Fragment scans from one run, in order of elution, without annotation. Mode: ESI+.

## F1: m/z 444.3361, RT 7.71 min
strong (>30%): 117.091 175.133 173.154 115.112 233.176
medium (5-30%): 118.095 291.219 101.096 135.102 176.136 115.074 116.115 349.263 425.311

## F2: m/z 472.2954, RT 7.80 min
strong (>30%): 472.295 247.050 115.112 191.021 207.016 309.109 117.090 289.094 189.004 249.060 423.188 307.106
medium (5-30%): 304.110 163.951

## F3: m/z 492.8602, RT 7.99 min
strong (>30%): 115.112 173.154 117.091
medium (5-30%): 231.197 81.031 191.162 243.175 371.243 447.292 347.279 389.244 174.156 270.299 97.102

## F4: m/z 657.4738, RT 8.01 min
strong (>30%): 175.132 657.464 99.082 501.316 231.205 469.367
medium (5-30%): 191.132 407.303 427.341 233.172 349.179 173.141 117.085 509.810

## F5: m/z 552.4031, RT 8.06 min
strong (>30%): 117.091 157.122 175.133 99.079
medium (5-30%): 233.174 115.075 291.217 118.093 101.095 367.270 349.254 97.063 176.139 550.634

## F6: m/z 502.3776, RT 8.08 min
strong (>30%): 117.090 175.133 173.153 115.111 233.176
medium (5-30%): 291.215 101.094 99.078 234.179 231.197 407.304 176.135 349.261 115.075

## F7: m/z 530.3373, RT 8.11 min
strong (>30%): 530.336 115.111 117.091 247.048 191.020 305.090 209.031 528.824 175.133
medium (5-30%): 207.013 249.058 173.155 423.187 115.139

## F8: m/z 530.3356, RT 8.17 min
strong (>30%): 530.336
medium (5-30%): 247.046 234.179 249.055 191.025 246.064 231.190 117.090 291.088 235.061 319.669 195.008 528.833 173.151

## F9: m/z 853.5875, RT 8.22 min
strong (>30%): 851.606
medium (5-30%): 101.102 717.535 159.134 679.417 849.626 185.112 332.198 432.275 445.109 620.383 331.251 371.261 225.081

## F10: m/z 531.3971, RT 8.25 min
strong (>30%): 117.091 175.132 115.111 173.154 233.174
medium (5-30%): 115.076 291.215 234.180 349.263 118.093 101.094 407.301 174.155 159.138

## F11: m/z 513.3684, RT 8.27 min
strong (>30%): 117.091 115.112 173.154 175.132 233.175
medium (5-30%): 81.031 231.196 291.216 115.076 174.157 101.096 176.137 116.114 251.187

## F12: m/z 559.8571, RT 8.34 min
strong (>30%): 115.111 117.089 249.062 307.108 247.042
medium (5-30%): 159.003 193.015 552.401 266.063 483.235 463.230 557.923 118.094 174.077

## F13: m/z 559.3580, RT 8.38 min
strong (>30%): 175.134 117.089 559.359 173.154 233.175 191.020 115.075 247.051 307.073 189.003 251.051 249.048 349.259 445.256

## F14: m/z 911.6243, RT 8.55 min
strong (>30%): 909.643
medium (5-30%): 909.577 715.382 787.705

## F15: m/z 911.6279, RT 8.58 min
strong (>30%): 909.644 909.551
medium (5-30%): 909.843 427.287 199.143 828.548 894.631 907.652 908.661 437.337
weak (<5%): 679.459 907.718 909.753 910.017

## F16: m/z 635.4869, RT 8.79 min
strong (>30%): 173.153 117.090 115.112
medium (5-30%): 174.157 231.196 301.723 269.726 233.176 175.131 243.172 101.124 371.236 272.195 561.391

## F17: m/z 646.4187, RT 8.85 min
strong (>30%): 646.422 173.151 117.093 423.189 627.482 173.114 249.055 305.244
medium (5-30%): 233.182 115.072 191.140 247.195 539.268 233.132

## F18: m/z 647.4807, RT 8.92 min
strong (>30%): 173.154 117.090 115.112 175.133 233.175
medium (5-30%): 291.216 231.196 115.074 101.097 118.093 174.155 234.179 407.298 309.224

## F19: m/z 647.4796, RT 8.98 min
strong (>30%): 117.091 173.153 175.133 115.111 233.174
medium (5-30%): 291.217 349.258 231.194 101.096 115.075 174.155 116.115 118.093 234.179

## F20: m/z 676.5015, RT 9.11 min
strong (>30%): 117.091 173.154 115.112 175.133 233.175
medium (5-30%): 101.095 231.196 291.217 115.075 174.158 349.258 407.300 159.136 465.341

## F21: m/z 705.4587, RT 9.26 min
strong (>30%): 117.090 173.153 115.111 175.132 233.175 291.217
medium (5-30%): 159.137 231.197 234.179 101.096 249.207 349.252 232.198 173.120

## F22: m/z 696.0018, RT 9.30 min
strong (>30%): 173.150 231.175 115.087 174.148 233.180 115.113 117.089 423.337 427.300 685.009 116.115 313.218
medium (5-30%): 502.346 615.438

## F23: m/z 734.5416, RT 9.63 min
strong (>30%): 117.091 115.111 175.133 173.153 233.174 231.196 291.217
medium (5-30%): 349.255 176.143 292.220 231.165 289.236 101.096 251.186

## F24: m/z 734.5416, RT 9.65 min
strong (>30%): 173.155 117.092 115.110 175.132 233.174
medium (5-30%): 291.219 231.199 118.094 174.155 232.195 581.415 176.138 116.130 159.140

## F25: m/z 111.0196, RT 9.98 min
strong (>30%): 111.020 97.007 100.014 92.945 100.958 109.018 99.948 101.010 88.004 106.014 89.004 107.013
medium (5-30%): 87.000 91.007

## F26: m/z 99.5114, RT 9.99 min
strong (>30%): 97.011 98.008 86.942 89.002

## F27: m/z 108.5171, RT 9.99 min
strong (>30%): 98.015 100.014
medium (5-30%): 89.962 88.021 89.006 90.948 86.005 99.944

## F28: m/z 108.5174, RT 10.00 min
strong (>30%): 97.009 98.010 90.948 102.031 88.998 100.014 89.940 88.004 89.954 106.014
medium (5-30%): 91.936 98.967 99.948 90.997

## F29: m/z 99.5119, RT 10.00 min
strong (>30%): 91.029 97.009 96.010 97.950 98.002 86.940 87.000 92.949 94.918

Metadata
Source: Homo sapiens
Mass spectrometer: maXis
Sample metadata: time: Week 12; clinical group: healthy; method: reverse phase C18, positive ESI, Maxis Impact II; material: skin swab, armpit
Study: Lululemon clothes study
